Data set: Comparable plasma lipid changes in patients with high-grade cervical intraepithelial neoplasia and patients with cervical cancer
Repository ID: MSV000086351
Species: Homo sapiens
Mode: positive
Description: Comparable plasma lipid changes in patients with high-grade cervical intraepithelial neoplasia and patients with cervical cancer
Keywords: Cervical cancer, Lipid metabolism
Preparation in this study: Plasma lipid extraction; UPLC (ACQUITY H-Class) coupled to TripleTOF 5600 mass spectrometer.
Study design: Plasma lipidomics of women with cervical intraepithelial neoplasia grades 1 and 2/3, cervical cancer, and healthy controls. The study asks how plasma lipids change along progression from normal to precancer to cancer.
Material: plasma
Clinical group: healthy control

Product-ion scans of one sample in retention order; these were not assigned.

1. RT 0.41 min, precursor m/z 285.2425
160.979:50 222.955:50 222.968:100 243.172:50 267.208:50 268.118:50

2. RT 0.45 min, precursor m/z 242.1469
184.107:67 200.061:100 200.965:100 200.973:100

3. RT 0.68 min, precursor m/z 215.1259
62.984:5 70.064:5 131.076:5 173.089:15 173.118:10 215.122:65 215.126:100

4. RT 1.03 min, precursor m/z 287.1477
57.076:4 113.059:13 128.957:13 199.172:8 202.056:26 245.148:4 269.188:4 270.102:4 270.146:8 270.165:4 270.225:4 287.149:100

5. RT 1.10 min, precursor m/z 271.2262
57.069:32 168.943:32 253.213:100 271.225:65 271.230:65

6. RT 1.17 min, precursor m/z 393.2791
149.020:15 150.030:21 310.935:15 358.065:15 393.276:100

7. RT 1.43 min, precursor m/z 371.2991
59.068:5 85.024:5 211.142:5 241.182:5 266.961:5 355.072:15 368.891:5 371.296:75 371.304:100

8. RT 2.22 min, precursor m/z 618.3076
59.067:5 385.261:5 389.337:5 396.822:5 403.944:5 443.195:5 496.874:5 508.276:5 525.558:5 526.284:5 526.417:5 550.016:5 555.387:5 618.304:100 618.315:72

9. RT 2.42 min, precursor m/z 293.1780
128.942:4 135.004:4 137.128:4 149.149:4 159.115:4 163.150:4 187.157:4 207.903:4 209.110:4 210.029:4 210.125:4 215.148:4 229.159:4 239.844:4 249.127:4 250.972:4 275.158:4 293.179:100

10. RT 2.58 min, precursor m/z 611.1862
222.089:5 356.068:9 576.483:9 611.185:71 611.195:100

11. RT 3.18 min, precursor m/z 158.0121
54.990:4 54.997:4 84.070:4 97.993:4 98.976:60 98.978:61 99.011:2 116.111:2 139.997:6 158.012:100

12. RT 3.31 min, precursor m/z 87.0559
59.026:3 59.049:6 59.056:6 59.069:3 59.073:3 69.035:3 87.053:55 87.057:100 87.060:32

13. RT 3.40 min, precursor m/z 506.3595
215.152:5 405.180:5 421.147:5 446.359:5 447.249:5 448.263:5 464.236:5 465.147:5 465.235:5 488.319:5 506.354:100 506.364:84

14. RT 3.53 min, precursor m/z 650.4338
178.122:3 184.077:10 650.430:100

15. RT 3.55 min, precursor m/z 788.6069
462.169:2 549.857:2 726.975:2 727.188:2 728.229:2 771.566:5 788.601:100 788.613:95

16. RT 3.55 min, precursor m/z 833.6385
309.187:5 771.923:5 773.062:5 773.325:5 788.569:5 789.502:5 833.633:100 833.645:100

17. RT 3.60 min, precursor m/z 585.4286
95.050:5 379.261:10 567.418:10 568.435:5 583.606:5 583.644:5 585.420:53 585.427:90 585.437:100

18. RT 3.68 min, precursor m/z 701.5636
354.949:5 555.923:5 573.539:5 595.910:5 639.434:5 639.717:5 639.767:10 640.135:5 641.762:5 650.050:5 671.005:5 671.602:5 680.470:5 681.403:5 684.412:10 701.558:100 701.569:53

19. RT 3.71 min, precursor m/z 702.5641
104.109:9 659.149:18 685.507:18 702.566:100

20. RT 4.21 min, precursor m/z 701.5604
178.114:4 313.297:4 623.565:4 637.444:4 701.552:83 701.559:84 701.567:100

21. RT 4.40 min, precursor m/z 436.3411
149.018:10 391.267:10 391.278:25 419.363:13 436.339:100

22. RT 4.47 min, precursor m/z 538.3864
184.071:10 283.037:10 505.109:10 521.124:30 521.137:15 521.146:20 538.388:100

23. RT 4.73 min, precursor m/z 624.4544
165.092:6 431.371:6 431.380:12 431.386:21 431.400:9 607.430:12 624.447:100 624.454:62

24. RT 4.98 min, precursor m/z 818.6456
428.388:5 562.823:5 652.837:5 686.875:5 736.455:5 736.808:5 756.824:5 758.838:5 758.881:5 772.553:5 772.620:9 818.638:86 818.646:72 818.658:100

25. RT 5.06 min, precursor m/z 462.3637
341.013:28 429.068:17 429.085:22 429.094:45 445.098:28 445.104:28 445.113:100 445.122:95 445.145:28 453.847:17 462.369:17

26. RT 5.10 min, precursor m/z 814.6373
536.177:5 744.030:5 752.812:5 753.033:5 759.436:5 763.155:5 770.765:10 770.958:5 814.626:40 814.642:100

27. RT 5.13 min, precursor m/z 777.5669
337.196:6 415.245:6 454.872:6 485.069:6 715.803:6 716.699:6 717.225:6 717.744:6 733.745:6 733.821:6 737.059:6 755.384:6 757.277:6 757.992:6 777.570:94 777.578:100

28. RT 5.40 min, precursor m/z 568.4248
79.057:4 476.342:8 476.358:13 551.472:8 568.426:100 568.432:92

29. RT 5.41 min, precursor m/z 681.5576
681.411:9 681.467:35 681.478:38 681.485:71 681.493:67 681.500:74 681.507:76 681.518:32 681.541:59 681.563:82 681.574:100 681.592:26 681.983:15 681.994:29 682.002:32

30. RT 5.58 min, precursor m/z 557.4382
283.258:5 557.430:100 557.437:85 557.443:75
